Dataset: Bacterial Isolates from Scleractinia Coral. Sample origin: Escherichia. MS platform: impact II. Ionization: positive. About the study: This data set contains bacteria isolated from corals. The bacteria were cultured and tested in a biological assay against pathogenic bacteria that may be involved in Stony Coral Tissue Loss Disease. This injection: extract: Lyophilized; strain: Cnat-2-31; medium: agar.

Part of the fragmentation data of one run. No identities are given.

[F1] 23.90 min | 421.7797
419.7825; 20%
353.2362; 100%
337.1835; 55%
335.2267; 100%
321.2102; 43%
184.0737; 41%
163.0160; 65%
86.0960; 98%
71.0721; 8%

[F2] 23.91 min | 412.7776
412.7767; 16%
357.2306; 23%
339.2201; 100%
321.2096; 99%
184.0736; 6%
166.0629; 4%
163.0151; 19%
124.9992; 17%
86.0961; 32%
71.0729; 4%

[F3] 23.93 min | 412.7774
412.7773; 14%
357.2316; 21%
339.2208; 99%
321.2099; 100%
184.0735; 6%
166.0627; 5%
163.0155; 25%
124.9998; 18%
95.0854; 3%
86.0963; 37%
71.0724; 4%

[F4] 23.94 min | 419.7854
419.7840; 19%
353.2363; 100%
339.2199; 50%
337.1821; 57%
335.2257; 75%
321.2106; 40%
163.0156; 47%
124.9994; 34%
86.0961; 76%
71.0725; 7%

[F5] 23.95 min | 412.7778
412.7775; 12%
357.2321; 23%
339.2212; 100%
321.2103; 98%
184.0733; 7%
166.0637; 5%
163.0155; 26%
124.9998; 20%
95.0853; 4%
86.0964; 40%
71.0724; 5%
